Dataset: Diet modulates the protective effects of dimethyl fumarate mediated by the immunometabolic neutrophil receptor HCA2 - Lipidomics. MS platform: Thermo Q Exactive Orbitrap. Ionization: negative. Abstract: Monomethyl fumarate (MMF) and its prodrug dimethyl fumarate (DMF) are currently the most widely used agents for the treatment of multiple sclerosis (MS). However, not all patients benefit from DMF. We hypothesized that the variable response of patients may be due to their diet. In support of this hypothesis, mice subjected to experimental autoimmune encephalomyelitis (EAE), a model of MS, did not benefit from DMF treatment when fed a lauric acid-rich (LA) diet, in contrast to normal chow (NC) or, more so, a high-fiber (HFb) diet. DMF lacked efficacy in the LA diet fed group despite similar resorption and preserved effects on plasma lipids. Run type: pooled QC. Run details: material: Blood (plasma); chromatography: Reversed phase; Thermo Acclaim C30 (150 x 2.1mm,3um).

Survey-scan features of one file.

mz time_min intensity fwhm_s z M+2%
619.4605 4.25 3.7e4 8 - -
583.2587 4.28 8.8e5 8 1 7
396.2192 4.28 5.1e5 9 1 -
605.2409 4.28 2.7e5 8 1 8
627.2227 4.28 1.3e5 8 1 -
445.3336 4.28 9.6e4 22 1 -
649.2052 4.28 8.7e4 10 1 -
552.3693 4.28 6.4e4 10 1 -
673.2291 4.28 5.3e4 8 - -
467.3158 4.28 4.2e4 14 - -
1106.6246 4.28 3.9e4 7 - -
1128.6067 4.28 3.7e4 7 - -
741.2170 4.28 3.4e4 6 - -
859.5407 4.31 1.6e5 8 1 -
589.4496 4.31 1.5e5 13 1 -
329.2497 4.31 1.2e5 8 - -
492.3478 4.31 8.0e4 10 1 -
299.2600 4.31 6.8e4 10 - -
611.4326 4.31 3.6e4 13 1 -
724.4864 4.36 2.0e5 8 1 -
522.3240 4.36 1.8e5 9 1 -
491.3245 4.36 1.7e5 14 1 -
535.3502 4.36 9.1e4 13 1 -
507.3496 4.36 5.4e4 8 - -
494.3637 4.39 5.8e5 13 1 4
554.3851 4.39 5.3e5 13 1 7
481.3008 4.39 4.1e5 11 1 5
650.3684 4.39 2.4e5 11 1 7
297.2809 4.39 1.7e5 14 1 -
718.3562 4.39 1.7e5 11 1 -
786.3438 4.39 1.2e5 11 1 -
854.3315 4.39 9.2e4 11 1 -
922.3196 4.39 7.1e4 11 1 -
971.1055 4.39 6.7e4 8 1 46
622.3734 4.39 6.2e4 13 1 -
532.3040 4.39 5.8e4 10 1 -
690.3609 4.39 4.0e4 8 - -
626.4067 4.39 3.7e4 13 1 -
1058.2946 4.39 3.7e4 21 1 -
325.2759 4.39 3.6e4 13 1 -
758.3484 4.39 3.6e4 10 - -
531.2781 4.39 3.6e4 8 - -
600.2922 4.39 3.4e4 10 - -
463.2908 4.42 4.0e5 8 1 -
467.3758 4.42 2.1e5 10 1 6
981.1344 4.42 1.9e5 8 1 40
836.0808 4.42 9.5e4 9 1 52
998.1243 4.42 8.2e4 8 1 31
489.3584 4.42 7.1e4 10 1 -
737.1660 4.42 6.9e4 9 1 33
485.0708 4.42 6.8e4 10 - -
834.1058 4.42 5.0e4 7 - -
447.3096 4.42 4.9e4 7 - -
835.1053 4.42 4.3e4 7 - -
826.0548 4.42 4.0e4 7 - -
433.3339 4.42 3.9e4 24 1 -
520.3795 4.42 3.8e4 12 1 -
646.4122 4.42 3.7e4 13 1 -
586.3906 4.42 3.7e4 10 - -
313.0797 4.44 8.8e4 9 1 -
727.1371 4.44 8.4e4 7 1 75
754.1562 4.44 8.2e4 7 1 46
524.3382 4.44 6.5e4 9 - -
781.1927 4.44 6.3e4 10 1 44
297.0482 4.44 5.6e4 9 - -
367.2869 4.44 4.4e4 13 - -
490.3327 4.44 3.5e4 7 - -
395.0831 4.44 3.4e4 9 - -
466.3329 4.48 4.2e5 9 1 4
722.4662 4.48 1.2e5 13 1 -
494.3280 4.48 6.1e4 11 1 -
662.4438 4.48 3.9e4 12 1 -
776.5186 4.52 1.1e5 11 1 13
511.3487 4.52 5.7e4 11 1 -
1283.6489 4.52 5.3e4 7 1 38
444.3178 4.52 3.4e4 10 - -
447.3498 4.55 1.1e5 39 1 -
469.3318 4.55 4.3e4 40 - -
501.3165 4.57 9.0e5 16 1 6
648.4730 4.57 2.8e5 11 1 9
694.4790 4.57 1.3e5 11 1 -
452.2806 4.57 6.0e4 10 1 -
569.3046 4.57 5.3e4 13 1 -
684.4505 4.57 4.7e4 11 1 -
591.4663 4.60 2.1e5 14 1 -
423.3289 4.60 1.5e5 9 1 -
670.4499 4.60 5.2e4 11 1 -
1332.7333 4.63 1.1e5 11 1 30
613.4484 4.63 5.3e4 14 1 -
562.2847 4.65 3.6e4 9 - -
463.2907 4.68 3.3e5 11 1 -
1165.6893 4.68 1.6e5 9 1 24
545.2942 4.68 9.3e4 11 1 -
435.3496 4.68 6.1e4 14 1 -
485.3396 4.68 5.3e4 9 - -
478.2953 4.68 4.8e4 11 - -
703.5090 4.68 4.5e4 9 - -
449.3652 4.70 2.6e5 14 1 -
361.1644 4.70 2.6e5 15 1 -
655.4245 4.70 2.4e5 10 1 11
520.9119 4.70 1.8e5 12 1 -
588.8999 4.70 1.7e5 12 1 -
413.3649 4.70 1.5e5 9 1 -
323.2213 4.70 1.1e5 7 - -
471.3475 4.70 1.1e5 14 1 -
355.1593 4.70 1.0e5 7 - -
1027.6647 4.70 9.7e4 11 1 -
340.2120 4.70 9.5e4 7 - -
967.5742 4.70 8.9e4 7 1 -
255.2338 4.70 8.4e4 9 - -
611.3993 4.70 8.4e4 7 - -
656.8880 4.70 8.1e4 16 - -
534.9278 4.70 7.1e4 12 - -
602.9157 4.70 6.9e4 15 - -
632.4768 4.70 6.9e4 9 1 -
678.4830 4.70 6.7e4 9 - -
475.3291 4.70 6.2e4 11 1 -
615.9469 4.70 6.1e4 18 - -
457.0846 4.70 5.9e4 44 - -
683.9349 4.70 5.9e4 15 - -
696.4634 4.70 5.2e4 9 1 -
578.8712 4.70 4.8e4 12 - -
751.9226 4.70 4.6e4 16 - -
510.8830 4.70 4.1e4 15 - -
564.9382 4.70 4.1e4 20 - -
493.3920 4.70 4.0e4 15 - -
670.9036 4.70 3.8e4 16 - -
656.3994 4.70 3.8e4 7 1 -
466.9398 4.70 3.7e4 11 - -
381.1068 4.70 3.6e4 7 - -
646.8593 4.70 3.4e4 9 - -
293.1766 4.75 2.2e5 12 1 -
871.5766 4.75 9.1e4 10 1 -
547.9594 4.75 7.9e4 21 1 -
665.3582 4.75 6.8e4 19 1 -
1203.6932 4.75 5.8e4 8 1 -
452.9243 4.75 5.7e4 16 - -
994.5958 4.75 5.4e4 11 1 -
931.5961 4.75 5.4e4 15 1 -
423.3498 4.75 5.1e4 22 1 -
431.3543 4.75 4.2e4 13 1 -
401.1638 4.75 4.1e4 10 - -
519.4079 4.75 3.7e4 27 - -
409.3125 4.75 3.6e4 11 - -
311.2025 4.75 3.5e4 16 - -
281.2492 4.78 3.6e5 11 1 -
315.0424 4.78 2.6e5 16 1 -
569.3868 4.78 2.6e5 8 1 8
441.0892 4.78 2.2e5 18 1 8
427.1799 4.78 1.7e5 5 - -
515.3311 4.78 1.6e5 11 1 -
663.4322 4.78 1.4e5 6 - -
417.1513 4.78 1.3e5 6 - -
1249.6946 4.78 1.2e5 11 1 29
473.3645 4.78 1.2e5 31 - -
947.5934 4.78 1.0e5 12 1 20
378.1545 4.78 9.6e4 15 1 -
631.1435 4.78 8.1e4 6 - -
407.1224 4.78 7.9e4 9 - -
653.4036 4.78 7.3e4 6 - -
411.2075 4.78 5.9e4 6 - -
1213.6557 4.78 4.9e4 6 1 -
409.1193 4.78 4.9e4 11 - -
841.3789 4.78 4.8e4 5 - -
1010.5880 4.78 4.5e4 11 - -
757.1637 4.78 4.5e4 6 - -
1330.7156 4.78 4.2e4 6 - -
460.3313 4.78 4.1e4 18 - -
933.5751 4.78 3.8e4 16 1 -
481.3339 4.78 3.5e4 11 - -
689.1759 4.78 3.5e4 6 - -
473.2841 4.78 3.5e4 12 - -
708.4904 4.80 7.9e5 9 1 13
349.2368 4.80 1.7e5 9 1 -
366.2270 4.80 1.0e5 6 1 -
936.3347 4.80 8.6e4 11 1 -
585.4884 4.80 8.6e4 6 - -
776.4778 4.80 6.8e4 7 - -
1265.6348 4.80 5.2e4 7 1 -
646.4294 4.80 4.4e4 6 - -
825.1514 4.80 4.1e4 6 - -
495.3474 4.80 4.0e4 17 1 -
485.2122 4.80 4.0e4 9 - -
993.4164 4.80 3.7e4 6 - -
789.4517 4.80 3.7e4 9 - -
721.4636 4.80 3.7e4 6 - -
925.4283 4.80 3.5e4 6 - -
663.4746 4.84 3.7e5 11 1 7
603.4528 4.84 3.2e5 11 1 7
622.4109 4.84 2.6e5 13 1 7
562.3895 4.84 2.2e5 13 1 -
664.3835 4.84 1.7e5 11 1 9
732.3711 4.84 1.6e5 11 1 -
929.5823 4.84 1.4e5 7 1 -
729.1807 4.84 1.4e5 9 1 46
800.3594 4.84 1.1e5 11 1 -
868.3466 4.84 9.0e4 11 1 -
311.2963 4.84 8.0e4 13 - -
734.5058 4.84 6.2e4 11 - -
1004.3224 4.84 6.2e4 11 1 -
731.4617 4.84 4.9e4 9 - -
440.0816 4.84 4.4e4 15 - -
690.3988 4.84 3.4e4 15 - -
666.4377 4.86 8.2e5 11 1 8
606.4159 4.86 4.1e5 13 1 7
701.5289 4.86 1.6e5 8 1 -
734.4253 4.86 9.1e4 9 - -
1233.7001 4.86 7.2e4 8 - -
802.4134 4.86 6.3e4 9 1 -
870.4008 4.86 5.6e4 9 1 -
938.3879 4.86 4.3e4 9 - -
799.4502 4.86 4.2e4 9 - -
632.9264 4.86 3.6e4 23 - -
429.3750 4.86 3.4e4 11 - -
958.5715 4.93 1.9e5 8 - -
1314.7176 4.97 7.0e5 9 1 26
689.4885 4.97 2.2e5 16 1 -
475.3795 4.97 1.0e5 19 - -
805.2419 4.99 4.3e5 14 1 -
611.2352 4.99 2.9e5 12 - -
679.2229 4.99 2.3e5 10 - -
781.2811 4.99 2.0e5 12 - -
987.6206 4.99 1.6e5 10 - -
629.4674 4.99 1.5e5 18 1 -
900.2767 4.99 1.5e5 10 - -
648.4256 4.99 1.5e5 7 - -
849.2685 4.99 1.3e5 12 - -
591.2504 4.99 1.1e5 12 - -
887.2453 4.99 8.8e4 12 - -
737.2548 5.03 8.3e5 12 1 -
1157.5615 5.03 7.5e5 10 1 23
491.3197 5.03 4.7e5 10 1 -
1225.5463 5.03 4.3e5 10 1 -
595.2624 5.03 3.0e5 10 - -
1579.8722 5.03 2.6e5 8 - -
941.2183 5.03 2.1e5 12 - -
1321.5834 5.03 2.1e5 7 - -
344.9977 5.03 1.8e5 14 - -
425.3639 5.03 1.8e5 16 - -
751.2697 5.03 1.5e5 10 - -
713.2932 5.03 1.5e5 12 - -
727.2262 5.03 1.4e5 12 - -
659.2387 5.03 1.4e5 12 - -
968.2646 5.03 1.4e5 12 - -
1320.5819 5.03 1.3e5 10 - -
547.3069 5.03 1.1e5 10 - -
341.9994 5.03 1.0e5 12 - -
339.2000 5.03 9.9e4 16 - -
435.3485 5.03 9.7e4 10 - -
300.0047 5.03 9.4e4 14 - -
799.2260 5.03 9.4e4 12 - -
487.3793 5.03 9.2e4 14 - -
523.2631 5.05 5.7e5 14 1 47
1293.5336 5.05 3.4e5 10 1 -
832.2904 5.05 2.9e5 12 1 -
645.3064 5.05 2.6e5 10 - -
1011.5582 5.05 2.4e5 9 - -
781.4698 5.05 1.2e5 11 - -
955.2338 5.05 1.0e5 12 - -
663.2500 5.05 1.0e5 12 - -
819.2584 5.05 9.6e4 12 - -
378.1531 5.05 9.2e4 10 - -
829.2138 5.05 9.1e4 12 - -
750.4987 5.05 7.9e4 14 - -
985.2426 5.05 7.7e4 12 - -
593.4789 5.10 3.9e5 13 1 -
873.2297 5.10 2.6e5 12 1 -
1009.2055 5.10 1.5e5 14 - -
795.2143 5.10 1.1e5 12 - -
575.4675 5.10 1.0e5 17 - -
917.2559 5.10 9.4e4 12 - -
863.2008 5.10 9.0e4 10 - -
752.5154 5.13 5.1e5 12 1 18
778.5308 5.13 4.5e5 8 - -
459.3277 5.13 1.3e5 26 - -
615.4617 5.13 7.5e4 23 - -
862.6070 5.19 8.7e4 7 1 -
665.4892 5.19 7.2e4 13 - -
911.5704 5.19 6.6e4 13 1 -
1005.6329 5.21 1.3e5 8 1 -
677.4888 5.21 1.1e5 9 1 -
617.4675 5.21 1.0e5 11 1 -
1029.5951 5.21 8.9e4 8 - -
937.5833 5.21 7.9e4 8 1 -
709.5159 5.21 7.6e4 9 - -
550.3524 5.21 5.0e4 11 - -
649.4937 5.21 3.7e4 8 - -
505.3359 5.21 3.5e4 11 - -
978.5972 5.25 4.3e5 9 1 22
1312.6764 5.25 3.9e4 8 - -
455.3903 5.25 3.8e4 15 - -
427.3221 5.25 3.7e4 8 - -
1077.5051 5.25 3.4e4 8 - -
508.3570 5.28 4.9e5 11 1 -
722.5060 5.28 2.6e5 11 1 9
576.3450 5.28 8.4e4 13 - -
566.3638 5.28 7.1e4 12 1 -
595.4362 5.28 5.4e4 30 - -
636.4262 5.28 3.7e4 10 - -
471.3462 5.28 3.6e4 15 - -
737.5240 5.28 3.3e4 6 - -
467.3209 5.32 9.1e5 8 1 4
573.4537 5.32 2.0e5 56 1 -
534.3728 5.32 1.4e5 10 1 -
535.3086 5.32 9.1e4 8 1 -
712.4799 5.32 6.9e4 8 - -
790.4948 5.32 4.5e4 10 - -
620.4583 5.32 3.4e4 9 - -
451.3804 5.32 3.3e4 26 - -
676.5023 5.35 2.7e5 8 - -
547.3089 5.35 1.8e5 11 1 -
564.2990 5.35 9.1e4 9 1 -
472.3478 5.35 7.5e4 9 - -
550.3890 5.35 7.2e4 15 1 -
608.4314 5.35 7.1e4 11 - -
683.2840 5.35 7.0e4 8 - -
548.4100 5.35 6.9e4 11 1 -
610.4110 5.35 6.5e4 11 1 -
518.3628 5.35 6.3e4 7 1 -
615.2964 5.35 5.9e4 15 1 -
591.3351 5.35 5.6e4 8 - -
819.2604 5.35 3.8e4 8 - -
1507.8211 5.35 3.7e4 9 - -
492.3473 5.38 3.0e5 9 1 -
522.3943 5.38 2.2e5 12 1 -
582.4159 5.38 1.8e5 13 1 -
552.3680 5.38 5.4e4 17 - -
707.5004 5.38 4.6e4 9 - -
647.4788 5.38 3.5e4 9 - -
422.3078 5.41 1.2e5 8 1 -
446.3323 5.41 6.4e4 8 - -
509.3319 5.43 2.1e5 9 1 -
1360.7630 5.43 5.6e4 9 1 -
520.3790 5.47 3.9e4 11 1 -
409.3122 5.47 3.9e4 25 - -
494.3635 5.49 3.3e5 9 1 5
501.3967 5.49 1.6e5 17 1 -
480.3110 5.49 8.8e4 9 - -
698.4800 5.49 6.2e4 9 1 -
523.3783 5.49 4.7e4 17 1 -
463.3235 5.49 4.4e4 9 1 -
720.4613 5.49 3.5e4 8 1 -
660.5085 5.53 9.0e4 10 1 -
706.5144 5.53 7.8e4 10 - -
947.5093 5.53 4.3e4 12 - -
588.8993 5.57 8.2e4 32 - -
656.8875 5.57 6.3e4 26 - -
427.3230 5.57 6.2e4 9 - -
803.2003 5.57 5.2e4 9 1 -
1277.7250 5.59 1.4e5 9 1 -
734.5059 5.59 1.3e5 9 1 -
634.4743 5.63 5.8e4 7 - -
561.3238 5.68 1.6e5 10 - -
673.3943 5.71 7.0e5 7 - -
759.4912 5.71 4.7e5 16 1 -
923.5072 5.71 3.6e5 13 - -
827.4793 5.71 2.9e5 13 - -
830.5240 5.71 1.7e5 18 - -
632.4615 5.71 1.3e5 16 - -
297.1532 5.71 7.6e4 18 - -
821.4968 5.76 5.3e5 8 1 -
794.4792 5.76 4.2e5 11 - -
895.4650 5.76 2.1e5 13 - -
1008.4708 5.80 7.8e5 13 1 -
634.4462 5.80 7.2e5 13 1 -
315.0416 5.80 2.8e5 15 - -
588.4305 5.80 2.3e5 18 - -
311.1687 5.80 1.8e5 18 - -
717.5202 5.85 8.0e5 10 1 -
590.4468 5.85 4.5e5 27 1 -
293.1760 5.85 3.7e5 13 - -
657.4985 5.85 3.7e5 10 - -
361.1634 5.85 3.6e5 13 - -
351.2519 5.85 2.8e5 8 - -
441.0881 5.85 2.8e5 15 1 -
325.1846 5.85 2.5e5 13 - -
590.4200 5.85 2.4e5 10 - -
520.9106 5.85 1.8e5 8 - -
344.9985 5.85 1.7e5 15 - -
572.4361 5.85 1.6e5 13 - -
378.1534 5.85 1.5e5 15 - -
368.2419 5.85 1.3e5 8 - -
459.3275 5.85 1.1e5 27 - -
780.5471 5.89 2.0e5 9 1 -
624.4263 5.93 6.7e5 18 1 -
564.4047 5.93 5.7e5 14 1 6
692.4143 5.93 9.7e4 13 - -
971.6276 5.93 7.9e4 9 1 -
339.3272 5.93 4.0e4 11 - -
964.3652 5.93 3.9e4 11 - -
720.4844 5.97 1.8e5 13 1 -
619.4234 5.97 1.0e5 9 - -
593.4073 5.97 7.1e4 9 - -
760.4023 5.97 5.5e4 13 - -
828.3899 5.97 5.2e4 13 - -
770.5003 6.01 1.5e5 12 1 -
1442.7826 6.01 7.7e4 9 1 41
901.5477 6.01 4.9e4 15 1 -
1368.7670 6.05 1.9e5 16 1 38
642.4970 6.05 5.8e4 10 1 -
